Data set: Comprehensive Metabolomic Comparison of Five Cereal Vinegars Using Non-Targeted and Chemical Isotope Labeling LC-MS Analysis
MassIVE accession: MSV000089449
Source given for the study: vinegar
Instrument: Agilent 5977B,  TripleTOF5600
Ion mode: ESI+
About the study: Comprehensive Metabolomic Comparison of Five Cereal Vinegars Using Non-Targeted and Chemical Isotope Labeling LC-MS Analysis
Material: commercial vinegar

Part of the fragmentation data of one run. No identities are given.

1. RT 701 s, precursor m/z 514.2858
mz = 514.293; 128.070; 241.155; 399.225; 496.265; 86.100; 255.105; 286.120; 213.125; 213.078; 269.145; 496.229; 300.194; 326.165
RelativeIntensity = 100; 78; 44; 33; 32; 30; 29; 28; 28; 28; 27; 27; 21; 19

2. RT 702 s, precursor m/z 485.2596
mz = 261.147; 338.210; 148.063; 86.098; 467.224; 197.125; 338.110; 257.149; 276.210; 310.226; 467.189; 467.279; 421.224; 102.056
RelativeIntensity = 100; 82; 73; 56; 42; 31; 28; 25; 24; 17; 17; 17; 16; 16

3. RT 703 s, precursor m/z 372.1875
mz = 267.995; 225.117; 188.067; 356.069; 267.007; 73.048; 251.968; 249.988; 282.048; 266.990; 344.156; 188.122; 268.008; 186.083
RelativeIntensity = 100; 54; 42; 38; 38; 37; 31; 25; 20; 17; 17; 16; 15; 14

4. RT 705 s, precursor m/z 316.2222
mz = 86.098; 157.134; 185.130; 245.183; 235.072; 132.101; 298.145; 256.126; 72.080; 168.080; 168.096; 87.098; 149.107; 130.067
RelativeIntensity = 100; 79; 23; 10; 7; 6; 6; 5; 5; 4; 4; 4; 4; 4

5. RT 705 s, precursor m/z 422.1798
mz = 263.091; 217.084; 204.077; 281.105; 235.056; 141.070; 187.069; 144.058; 159.082; 157.062; 173.062; 203.065; 185.061; 231.065
RelativeIntensity = 100; 15; 14; 12; 9; 9; 8; 7; 7; 7; 6; 6; 6; 5

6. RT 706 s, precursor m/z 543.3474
mz = 543.346; 299.168; 412.258; 86.098; 199.182; 317.182; 384.259; 186.088; 271.176; 227.171; 228.132; 525.336; 203.136; 341.222
RelativeIntensity = 100; 32; 29; 27; 27; 21; 19; 14; 13; 13; 13; 10; 9; 8

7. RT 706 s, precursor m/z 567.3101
mz = 567.308; 407.268; 86.098; 492.258; 294.179; 492.285; 435.248; 246.143; 407.248; 199.177; 181.094; 209.097; 322.178; 227.169
RelativeIntensity = 100; 74; 56; 49; 38; 35; 34; 26; 24; 24; 22; 21; 19; 19

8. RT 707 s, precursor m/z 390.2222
mz = 144.101; 231.132; 357.055; 326.173; 186.117; 219.127; 132.099; 372.145; 372.210; 344.207; 86.098; 134.059; 268.998; 72.046
RelativeIntensity = 100; 26; 18; 10; 10; 10; 8; 7; 7; 7; 7; 7; 6; 6

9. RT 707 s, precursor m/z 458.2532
mz = 86.099; 247.124; 440.248; 212.128; 327.165; 458.247; 343.220; 246.161; 185.163; 201.122; 185.095; 228.130; 255.170; 323.106
RelativeIntensity = 100; 80; 77; 67; 62; 54; 51; 51; 47; 46; 44; 42; 37; 33

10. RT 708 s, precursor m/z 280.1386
mz = 149.022; 234.132; 150.026; 164.056; 135.032; 152.058; 202.050; 121.031; 128.059; 120.082; 217.114; 263.069; 262.109; 201.035
RelativeIntensity = 100; 75; 61; 34; 29; 22; 17; 9; 8; 8; 8; 6; 6; 6

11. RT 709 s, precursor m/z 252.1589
mz = 252.156; 138.091; 122.060; 123.071; 164.065; 234.151; 136.072; 180.101; 175.018; 151.060; 73.031; 80.051; 55.023; 182.084
RelativeIntensity = 100; 85; 42; 33; 13; 11; 8; 6; 6; 5; 5; 5; 5; 4

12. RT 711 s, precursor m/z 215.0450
mz = 170.023; 114.034; 215.046; 188.037; 144.048; 89.038; 142.025; 168.071; 197.036; 141.145; 72.080; 130.069; 88.023; 95.083
RelativeIntensity = 100; 60; 36; 34; 18; 15; 11; 10; 6; 5; 4; 4; 3; 3

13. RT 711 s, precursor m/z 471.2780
mz = 243.135; 221.127; 215.137; 120.079; 249.119; 86.099; 70.067; 213.118; 166.086; 186.083; 231.121; 402.098; 327.101; 176.108
RelativeIntensity = 100; 65; 63; 52; 52; 35; 32; 29; 26; 24; 23; 20; 18; 17

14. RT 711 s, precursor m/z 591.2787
mz = 591.284; 166.053; 494.226; 279.152; 494.212; 573.211; 502.204; 421.169; 573.304; 397.171; 396.128; 379.081; 366.201; 203.070
RelativeIntensity = 100; 23; 22; 15; 14; 12; 11; 10; 9; 7; 7; 7; 7; 7

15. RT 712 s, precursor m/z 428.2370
mz = 136.075; 235.142; 72.083; 214.103; 186.110; 272.103; 116.071; 263.127; 120.085; 265.156; 119.049; 91.058; 162.096; 410.164
RelativeIntensity = 100; 61; 25; 20; 19; 17; 13; 11; 10; 9; 9; 8; 7; 7

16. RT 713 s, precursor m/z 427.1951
mz = 427.196; 271.098; 173.091; 213.164; 183.079; 284.168; 211.071; 297.069; 157.110; 165.067; 193.056; 86.098; 120.085; 119.050
RelativeIntensity = 100; 24; 18; 12; 12; 10; 10; 10; 8; 6; 6; 5; 4; 4

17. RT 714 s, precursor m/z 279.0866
mz = 149.023; 201.048; 121.029; 160.050; 175.078; 131.051; 115.058; 173.056; 65.041; 144.058; 159.043; 157.064; 219.066; 128.064
RelativeIntensity = 100; 18; 11; 10; 9; 8; 7; 6; 5; 5; 5; 4; 4; 4

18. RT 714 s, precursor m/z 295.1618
mz = 196.092; 182.078; 136.071; 152.108; 140.069; 175.090; 154.084; 70.067; 77.043; 181.094; 249.127; 211.072; 206.072; 196.115
RelativeIntensity = 100; 87; 26; 24; 23; 22; 21; 15; 14; 12; 10; 10; 10; 9

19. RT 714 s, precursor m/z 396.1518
mz = 396.150; 299.096; 253.112; 167.069; 253.152; 138.050; 137.064; 70.070; 368.176; 361.143; 193.080; 287.138; 81.038; 161.062
RelativeIntensity = 100; 29; 7; 7; 6; 5; 5; 5; 4; 4; 4; 4; 3; 3

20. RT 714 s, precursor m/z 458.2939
mz = 327.199; 186.122; 214.121; 329.154; 440.268; 202.055; 440.192; 169.091; 86.101; 245.181; 70.068; 412.115; 127.089; 368.130
RelativeIntensity = 100; 90; 87; 50; 41; 35; 32; 29; 27; 26; 25; 22; 22; 21

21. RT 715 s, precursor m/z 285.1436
mz = 126.058; 86.098; 177.080; 70.066; 81.076; 240.132; 213.126; 212.134; 184.111; 182.085; 144.096; 55.057; 99.043; 98.055
RelativeIntensity = 100; 49; 32; 31; 29; 25; 24; 24; 22; 22; 19; 18; 16; 16

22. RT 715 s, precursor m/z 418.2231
mz = 418.221; 286.177; 254.156; 275.173; 184.072; 255.161; 144.094; 287.126; 301.149; 162.095; 172.084; 148.071; 136.079; 133.050
RelativeIntensity = 100; 56; 43; 40; 11; 10; 9; 8; 6; 6; 5; 4; 4; 4

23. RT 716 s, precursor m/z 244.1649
mz = 70.067; 112.085; 226.125; 85.064; 81.036; 152.065; 150.055; 130.080; 79.053; 82.036; 82.043; 82.073; 55.938; 186.092
RelativeIntensity = 100; 13; 11; 5; 4; 4; 4; 3; 3; 2; 2; 2; 1; 1

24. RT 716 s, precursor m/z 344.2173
mz = 86.098; 185.163; 72.083; 189.121; 213.157; 128.107; 69.071; 231.163; 70.067; 327.077; 55.058; 150.049; 184.151; 132.101
RelativeIntensity = 100; 58; 32; 23; 19; 17; 10; 9; 5; 5; 4; 4; 3; 3

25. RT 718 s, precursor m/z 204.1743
mz = 188.141; 204.172; 172.110; 189.148; 173.118; 174.128; 161.119; 158.094; 145.088; 146.099; 144.076; 159.103; 193.124; 142.067
RelativeIntensity = 100; 73; 46; 25; 18; 10; 9; 6; 5; 5; 4; 4; 4; 4

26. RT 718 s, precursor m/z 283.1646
mz = 138.090; 110.099; 156.099; 184.096; 253.098; 55.058; 72.082; 140.106; 96.046; 161.103; 268.122; 225.106; 124.074; 68.052
RelativeIntensity = 100; 52; 40; 27; 26; 18; 17; 13; 13; 12; 12; 12; 12; 11

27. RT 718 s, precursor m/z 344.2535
mz = 185.164; 86.098; 72.083; 213.156; 231.171; 128.107; 189.122; 55.057; 156.109; 185.077; 298.130; 285.118; 69.075; 132.100
RelativeIntensity = 100; 87; 49; 32; 19; 8; 6; 6; 4; 3; 3; 3; 3; 3

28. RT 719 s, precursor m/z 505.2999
mz = 279.135; 70.067; 505.303; 86.097; 116.074; 459.184; 392.218; 120.083; 227.175; 358.204; 356.168; 183.147; 487.133; 487.248
RelativeIntensity = 100; 24; 15; 9; 9; 8; 7; 7; 7; 5; 5; 5; 5; 5

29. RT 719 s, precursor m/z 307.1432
mz = 307.144; 171.091; 215.080; 216.088; 156.067; 159.089; 158.086; 169.082; 198.084; 261.128; 155.063; 172.101; 143.058; 157.073
RelativeIntensity = 100; 62; 17; 12; 12; 11; 6; 6; 4; 4; 4; 3; 3; 3

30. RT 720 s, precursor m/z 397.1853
mz = 241.084; 267.070; 157.107; 300.106; 241.115; 91.059; 379.163; 165.069; 119.052; 195.089; 168.068; 249.084; 97.075; 379.133
RelativeIntensity = 100; 19; 18; 17; 15; 14; 11; 11; 10; 10; 9; 9; 8; 8

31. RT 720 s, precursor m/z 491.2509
mz = 277.115; 120.080; 264.132; 376.189; 263.152; 473.129; 249.130; 473.235; 116.068; 376.172; 376.235; 312.123; 186.085; 275.115
RelativeIntensity = 100; 54; 45; 36; 35; 30; 29; 27; 25; 24; 24; 22; 21; 20

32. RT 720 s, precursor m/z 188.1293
mz = 72.080; 55.056; 91.049; 57.059; 114.086; 65.045; 115.052; 53.042
RelativeIntensity = 100; 33; 13; 9; 8; 6; 6; 5

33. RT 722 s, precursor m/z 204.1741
mz = 188.141; 204.173; 172.110; 189.149; 173.119; 174.129; 161.121; 156.080; 145.087; 144.083; 143.074; 132.078; 158.095; 146.097
RelativeIntensity = 100; 70; 40; 23; 17; 16; 10; 6; 6; 5; 4; 4; 3; 3

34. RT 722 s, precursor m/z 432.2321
mz = 144.103; 273.146; 243.132; 301.138; 432.236; 197.129; 86.099; 414.177; 289.110; 414.149; 414.215; 132.100; 70.067; 255.134
RelativeIntensity = 100; 60; 26; 25; 13; 8; 8; 7; 6; 6; 6; 5; 4; 4

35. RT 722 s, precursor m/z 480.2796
mz = 156.074; 269.165; 86.099; 184.131; 110.071; 212.125; 462.243; 120.086; 418.189; 408.171; 462.280; 353.144; 188.110; 278.127
RelativeIntensity = 100; 63; 60; 45; 39; 32; 27; 24; 23; 22; 21; 21; 19; 18

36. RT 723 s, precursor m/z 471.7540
mz = 214.119; 72.084; 110.075; 197.097; 442.205; 398.194; 251.143; 398.158; 169.094; 356.207; 186.126; 454.117; 178.133; 282.172
RelativeIntensity = 100; 52; 51; 49; 49; 44; 33; 28; 27; 26; 21; 20; 19; 18

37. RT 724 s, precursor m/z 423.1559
mz = 423.159; 377.148; 405.145; 221.100; 264.132; 348.113; 219.082; 301.141; 315.118; 303.126; 291.127; 289.130; 273.093; 263.111
RelativeIntensity = 100; 18; 15; 5; 5; 5; 5; 5; 4; 4; 4; 4; 3; 3

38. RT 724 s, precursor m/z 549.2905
mz = 434.213; 293.149; 531.139; 130.086; 531.168; 321.134; 229.155; 136.075; 321.150; 531.227; 86.096; 386.149; 335.154; 70.067
RelativeIntensity = 100; 89; 59; 55; 49; 48; 47; 46; 43; 26; 25; 22; 21; 20

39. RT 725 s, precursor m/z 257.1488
mz = 183.148; 84.082; 211.143; 56.051; 70.067; 219.024; 72.084; 55.056; 154.061; 67.057; 86.099; 55.060; 81.065; 144.112
RelativeIntensity = 100; 54; 49; 11; 10; 9; 8; 6; 5; 5; 4; 4; 4; 4

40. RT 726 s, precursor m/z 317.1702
mz = 86.098; 158.083; 132.100; 144.106; 253.197; 69.071; 200.090; 271.159; 98.101; 143.084; 124.080; 188.108; 299.144; 137.103
RelativeIntensity = 100; 65; 31; 30; 28; 25; 20; 19; 19; 18; 16; 13; 12; 11

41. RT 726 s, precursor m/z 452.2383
mz = 259.165; 146.080; 452.234; 100.077; 86.098; 339.194; 241.154; 115.085; 434.241; 144.102; 408.148; 121.029; 178.081; 184.158
RelativeIntensity = 100; 76; 57; 51; 25; 25; 19; 19; 19; 18; 18; 18; 17; 15

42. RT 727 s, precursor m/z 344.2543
mz = 185.165; 86.098; 72.082; 213.157; 231.169; 303.053; 55.059; 267.080; 132.103; 185.097; 194.091; 184.963; 327.071; 157.175
RelativeIntensity = 100; 70; 43; 33; 17; 7; 5; 5; 4; 2; 2; 2; 2; 2

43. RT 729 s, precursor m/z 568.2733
mz = 213.124; 360.188; 245.127; 70.068; 120.083; 550.254; 217.133; 425.215; 116.072; 328.166; 453.213; 479.232; 209.089; 297.120
RelativeIntensity = 100; 52; 18; 16; 16; 14; 11; 10; 7; 6; 6; 5; 5; 5

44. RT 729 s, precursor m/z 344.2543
mz = 185.164; 86.098; 72.083; 213.161; 231.169; 55.058; 132.102; 303.051; 160.136; 173.128; 70.067; 344.253; 185.095; 275.055
RelativeIntensity = 100; 98; 68; 34; 19; 8; 6; 3; 3; 2; 2; 2; 2; 2

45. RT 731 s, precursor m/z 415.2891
mz = 245.185; 86.098; 171.113; 143.117; 284.198; 72.083; 379.166; 147.074; 297.124; 260.165; 131.118; 397.220; 387.168; 84.046
RelativeIntensity = 100; 88; 60; 54; 25; 22; 17; 14; 14; 14; 9; 7; 7; 7

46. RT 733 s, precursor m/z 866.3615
mz = 493.203; 866.368; 396.154; 848.320; 848.259; 451.245; 471.237; 606.222; 263.141; 378.156; 507.199; 495.189; 603.306; 571.220
RelativeIntensity = 100; 23; 7; 6; 4; 4; 3; 3; 3; 3; 3; 3; 2; 2

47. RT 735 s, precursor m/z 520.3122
mz = 502.209; 436.286; 120.079; 428.196; 281.052; 260.166; 366.201; 277.201; 261.171; 86.097; 239.036; 233.151; 225.130; 377.224
RelativeIntensity = 100; 57; 30; 28; 23; 22; 20; 17; 17; 16; 16; 16; 15; 13

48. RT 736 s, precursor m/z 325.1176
mz = 229.094; 181.077; 168.080; 263.114; 183.095; 167.071; 135.045; 307.206; 195.092; 185.104; 183.083; 209.070; 154.064; 201.102
RelativeIntensity = 100; 50; 44; 39; 27; 27; 23; 21; 21; 20; 20; 15; 15; 13

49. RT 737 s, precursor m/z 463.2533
mz = 463.256; 445.197; 221.129; 366.238; 445.152; 183.146; 70.068; 253.145; 235.112; 211.147; 320.221; 301.142; 446.196; 247.123
RelativeIntensity = 100; 27; 21; 13; 10; 9; 8; 8; 5; 4; 4; 4; 3; 3

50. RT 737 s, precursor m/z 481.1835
mz = 137.061; 297.114; 265.091; 435.185; 421.159; 166.088; 463.081; 277.090; 391.190; 283.101; 222.078; 273.129; 269.107; 167.072
RelativeIntensity = 100; 64; 33; 24; 24; 23; 17; 16; 15; 13; 13; 13; 13; 13

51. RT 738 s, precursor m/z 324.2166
mz = 306.208; 288.187; 204.142; 162.095; 118.063; 260.205; 306.231; 93.059; 238.118; 150.095; 134.098; 123.068; 164.105; 261.080
RelativeIntensity = 100; 51; 26; 15; 13; 12; 11; 10; 9; 9; 9; 8; 8; 7

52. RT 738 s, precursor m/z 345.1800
mz = 345.177; 230.105; 229.094; 188.069; 170.056; 231.104; 214.069; 131.049; 327.133; 299.193; 190.085; 86.099; 213.092; 200.131
RelativeIntensity = 100; 46; 31; 9; 8; 6; 5; 4; 4; 4; 4; 3; 3; 3

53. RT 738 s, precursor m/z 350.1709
mz = 108.046; 136.042; 70.068; 332.211; 179.115; 116.074; 332.156; 253.132; 271.099; 202.124; 306.112; 164.072; 272.100; 237.135
RelativeIntensity = 100; 82; 63; 60; 55; 51; 30; 29; 22; 19; 17; 17; 16; 15

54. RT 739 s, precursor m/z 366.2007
mz = 173.130; 201.121; 120.080; 86.099; 166.086; 87.058; 279.183; 128.108; 60.047; 235.115; 233.099; 320.145; 301.126; 84.081
RelativeIntensity = 100; 26; 25; 23; 15; 11; 9; 9; 7; 5; 5; 5; 5; 5

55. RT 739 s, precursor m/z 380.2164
mz = 380.212; 221.128; 362.141; 136.038; 267.129; 285.184; 198.093; 334.120; 267.140; 154.085; 96.043; 364.120; 344.130; 86.098
RelativeIntensity = 100; 74; 23; 20; 20; 15; 14; 7; 7; 7; 6; 6; 6; 5

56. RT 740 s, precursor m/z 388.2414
mz = 355.069; 266.996; 250.971; 72.082; 73.050; 144.103; 217.163; 129.054; 70.065; 371.085; 370.178; 91.056; 271.159; 200.036
RelativeIntensity = 100; 84; 42; 24; 18; 16; 14; 11; 9; 9; 9; 9; 9; 8

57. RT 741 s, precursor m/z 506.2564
mz = 506.254; 393.167; 280.089; 347.168; 234.087; 262.086; 488.217; 262.070; 375.172; 263.068; 375.138; 235.073; 263.133; 296.125
RelativeIntensity = 100; 26; 19; 9; 6; 4; 3; 3; 3; 2; 1; 1; 1; 1

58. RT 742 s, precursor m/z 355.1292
mz = 259.110; 355.130; 162.053; 287.107; 231.113; 203.069; 337.150; 166.093; 250.970; 175.077; 230.079; 190.045; 121.030; 157.058
RelativeIntensity = 100; 76; 67; 49; 27; 19; 16; 15; 14; 13; 13; 12; 12; 11

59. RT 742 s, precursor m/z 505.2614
mz = 505.255; 487.202; 263.140; 470.137; 182.083; 72.081; 487.244; 70.068; 181.096; 165.057; 136.076; 353.127; 263.123; 230.121
RelativeIntensity = 100; 27; 17; 13; 10; 9; 9; 8; 7; 7; 6; 6; 5; 5

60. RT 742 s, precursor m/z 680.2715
mz = 309.095; 177.053; 680.262; 405.119; 376.181; 441.143; 644.298; 263.134; 537.219; 336.165; 210.108; 70.071; 145.022; 213.123
RelativeIntensity = 100; 81; 50; 16; 13; 11; 9; 8; 8; 6; 5; 4; 4; 3

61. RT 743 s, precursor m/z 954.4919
mz = 263.141; 471.234; 954.485; 240.096; 353.195; 471.211; 484.262; 466.259; 325.193; 484.237; 181.099; 86.097; 515.192; 493.196
RelativeIntensity = 100; 47; 40; 32; 30; 23; 20; 15; 14; 14; 9; 8; 8; 8

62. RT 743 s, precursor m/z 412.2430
mz = 198.112; 72.083; 170.118; 116.072; 215.137; 297.185; 152.105; 99.046; 180.099; 269.179; 253.113; 71.051; 70.070; 55.056
RelativeIntensity = 100; 71; 60; 30; 30; 25; 19; 17; 15; 14; 14; 11; 10; 9

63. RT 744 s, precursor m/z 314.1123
mz = 154.066; 169.077; 182.059; 296.105; 254.087; 226.093; 143.073; 171.092; 208.125; 144.083; 297.081; 255.092; 168.073; 254.099
RelativeIntensity = 100; 90; 90; 53; 47; 41; 40; 30; 30; 28; 27; 25; 23; 23

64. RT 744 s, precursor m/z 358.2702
mz = 86.096; 199.181; 227.177; 245.183; 69.071; 341.083; 96.045; 70.067; 188.096; 155.065; 168.060; 257.192; 72.079; 152.056
RelativeIntensity = 100; 70; 16; 14; 9; 5; 4; 4; 4; 4; 3; 3; 3; 3

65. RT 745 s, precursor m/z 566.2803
mz = 338.139; 451.216; 423.223; 209.094; 338.118; 102.058; 181.098; 525.131; 70.067; 310.151; 405.201; 215.136; 229.157; 548.222
RelativeIntensity = 100; 93; 60; 28; 25; 21; 20; 19; 13; 12; 12; 11; 10; 9

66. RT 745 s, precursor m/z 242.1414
mz = 140.070; 196.130; 128.068; 136.114; 98.060; 112.076; 94.062; 130.071; 196.149; 183.031; 111.039; 55.056; 67.058; 126.130
RelativeIntensity = 100; 44; 43; 33; 21; 21; 21; 16; 16; 15; 15; 13; 12; 10

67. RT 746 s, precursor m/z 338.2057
mz = 134.096; 161.110; 338.202; 320.190; 320.248; 302.240; 292.196; 177.098; 146.102; 174.131; 162.089; 302.256; 320.097; 136.037
RelativeIntensity = 100; 53; 43; 29; 29; 21; 19; 15; 11; 10; 9; 8; 8; 7

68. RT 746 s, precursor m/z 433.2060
mz = 86.098; 387.193; 415.190; 297.109; 166.085; 120.080; 223.108; 320.188; 69.071; 211.111; 169.098; 300.159; 165.101; 286.147
RelativeIntensity = 100; 85; 73; 62; 41; 41; 32; 23; 16; 15; 13; 13; 13; 13

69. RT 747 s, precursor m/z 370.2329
mz = 140.068; 112.076; 70.067; 225.158; 253.145; 120.081; 154.077; 130.066; 352.125; 352.162; 86.096; 324.156; 175.066; 173.098
RelativeIntensity = 100; 73; 66; 26; 16; 7; 5; 5; 5; 5; 5; 4; 4; 4

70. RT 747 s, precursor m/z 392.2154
mz = 392.212; 293.149; 149.020; 249.160; 247.137; 180.065; 150.028; 374.114; 144.104; 187.090; 348.163; 86.093; 174.105; 96.045
RelativeIntensity = 100; 58; 23; 15; 13; 12; 10; 5; 5; 4; 4; 4; 3; 3

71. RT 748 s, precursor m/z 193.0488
mz = 193.045; 65.041; 77.041; 91.053; 66.052; 51.031; 109.027; 94.038; 103.055; 55.939
RelativeIntensity = 100; 30; 10; 9; 8; 7; 7; 6; 3; 2

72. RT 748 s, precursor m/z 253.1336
mz = 235.121; 253.132; 196.100; 195.094; 154.065; 233.112; 219.096; 167.074; 181.079; 220.104; 218.084; 205.079; 183.086; 128.056
RelativeIntensity = 100; 98; 80; 52; 47; 23; 22; 16; 16; 15; 12; 12; 12; 11

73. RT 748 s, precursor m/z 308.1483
mz = 151.076; 91.055; 119.051; 65.044; 144.086; 293.106; 290.159; 149.064; 290.105; 223.091; 220.093; 204.092; 163.086; 77.040
RelativeIntensity = 100; 12; 7; 3; 3; 3; 3; 2; 2; 2; 2; 2; 2; 1

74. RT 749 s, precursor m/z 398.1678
mz = 398.164; 251.095; 188.064; 205.098; 239.137; 205.111; 327.142; 140.069; 136.079; 223.100; 70.064; 162.095; 252.090; 233.095
RelativeIntensity = 100; 24; 17; 11; 9; 9; 7; 7; 6; 6; 5; 4; 4; 4

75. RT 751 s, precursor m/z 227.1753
mz = 211.129; 86.095; 212.134; 154.148; 195.102; 155.078; 182.094; 183.103; 55.053; 69.070; 142.070; 167.071; 154.074; 114.087
RelativeIntensity = 100; 20; 16; 8; 7; 5; 5; 4; 4; 4; 4; 4; 3; 3

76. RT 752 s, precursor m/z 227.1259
mz = 211.130; 86.095; 167.068; 181.081; 154.155; 168.076; 210.136; 154.069; 153.053; 149.905; 129.071; 69.072; 81.073; 78.041
RelativeIntensity = 100; 21; 15; 13; 12; 7; 6; 5; 5; 5; 5; 4; 4; 4

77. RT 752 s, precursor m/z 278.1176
mz = 81.036; 278.119; 178.096; 234.092; 152.062; 260.124; 53.044; 160.084; 204.103; 165.072; 162.106; 143.067; 91.054; 131.057
RelativeIntensity = 100; 95; 20; 19; 18; 16; 15; 13; 12; 10; 10; 10; 10; 9

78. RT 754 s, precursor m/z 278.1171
mz = 81.035; 278.117; 216.105; 260.132; 204.109; 53.045; 160.091; 188.070; 178.106; 162.106; 232.156; 144.078; 198.095; 174.081
RelativeIntensity = 100; 21; 18; 16; 15; 15; 14; 11; 11; 9; 8; 8; 8; 7

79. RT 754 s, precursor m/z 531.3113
mz = 434.223; 245.115; 213.123; 323.163; 86.097; 70.069; 513.241; 418.206; 326.137; 291.161; 189.118; 166.094; 144.101; 147.044
RelativeIntensity = 100; 85; 59; 42; 37; 35; 34; 30; 27; 26; 24; 22; 21; 21

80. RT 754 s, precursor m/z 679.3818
mz = 679.374; 376.189; 661.216; 284.194; 213.121; 604.353; 661.347; 413.291; 453.218; 396.212; 199.180; 505.277; 227.179; 136.078
RelativeIntensity = 100; 26; 8; 6; 6; 5; 4; 4; 4; 4; 4; 3; 3; 3

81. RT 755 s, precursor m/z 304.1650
mz = 276.170; 209.125; 134.096; 70.067; 125.069; 181.133; 84.082; 154.075; 153.064; 154.060; 161.105; 258.152; 132.081; 80.049
RelativeIntensity = 100; 67; 53; 29; 24; 9; 9; 8; 6; 4; 4; 3; 2; 2

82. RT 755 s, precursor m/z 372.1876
mz = 267.998; 372.185; 266.999; 356.064; 354.139; 206.025; 250.970; 73.047; 356.076; 137.060; 251.972; 266.029; 222.120; 249.987
RelativeIntensity = 100; 68; 42; 39; 28; 27; 25; 24; 23; 23; 22; 22; 16; 16

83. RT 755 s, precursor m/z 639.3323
mz = 524.263; 367.230; 395.218; 639.335; 86.099; 395.239; 227.094; 243.132; 282.133; 254.147; 327.146; 335.145; 327.128; 245.118
RelativeIntensity = 100; 69; 46; 42; 31; 23; 23; 23; 18; 13; 11; 9; 8; 7

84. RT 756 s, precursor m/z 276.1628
mz = 151.074; 208.095; 91.055; 119.044; 126.089; 162.088; 79.051; 209.129; 258.082; 125.068; 276.164; 148.907; 70.069; 230.074
RelativeIntensity = 100; 76; 40; 17; 15; 13; 13; 12; 11; 9; 8; 8; 8; 8

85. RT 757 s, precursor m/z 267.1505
mz = 142.123; 267.149; 251.117; 252.124; 237.107; 70.068; 251.130; 100.077; 206.086; 86.065; 249.099; 235.088; 79.055; 82.070
RelativeIntensity = 100; 50; 22; 16; 14; 12; 10; 8; 7; 7; 6; 5; 3; 3

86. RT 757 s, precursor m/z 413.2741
mz = 86.099; 157.131; 185.130; 298.209; 229.151; 116.070; 395.168; 70.067; 185.112; 238.091; 270.157; 167.058; 396.212; 359.247
RelativeIntensity = 100; 94; 58; 43; 40; 34; 30; 24; 16; 11; 9; 9; 9; 8

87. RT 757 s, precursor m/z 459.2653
mz = 245.126; 328.196; 203.120; 70.067; 217.133; 120.083; 72.083; 169.129; 144.099; 86.100; 441.213; 344.204; 152.077; 229.124
RelativeIntensity = 100; 68; 62; 51; 50; 44; 42; 41; 36; 33; 33; 32; 31; 31

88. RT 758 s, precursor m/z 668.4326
mz = 185.166; 312.233; 650.256; 213.161; 425.323; 327.125; 244.135; 357.200; 341.007; 244.122; 425.292; 169.097; 397.288; 70.067
RelativeIntensity = 100; 86; 82; 54; 51; 44; 41; 35; 34; 33; 32; 26; 24; 22

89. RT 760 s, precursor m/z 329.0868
mz = 98.986; 283.119; 86.098; 186.090; 110.977; 217.033; 311.104; 145.029; 167.071; 89.035; 157.005; 263.043; 283.139; 155.070
RelativeIntensity = 100; 46; 37; 33; 31; 30; 30; 29; 27; 26; 26; 25; 23; 17

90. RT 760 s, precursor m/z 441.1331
mz = 213.160; 185.166; 229.153; 86.098; 367.084; 326.246; 177.055; 116.071; 335.052; 263.065; 227.176; 281.218; 70.066; 291.055
RelativeIntensity = 100; 67; 52; 51; 28; 27; 19; 18; 16; 12; 11; 10; 9; 9

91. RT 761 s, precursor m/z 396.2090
mz = 283.124; 237.119; 170.042; 297.146; 142.048; 378.191; 286.098; 378.175; 132.082; 297.132; 140.070; 187.086; 253.150; 294.086
RelativeIntensity = 100; 31; 29; 23; 22; 17; 16; 15; 13; 10; 10; 9; 9; 7
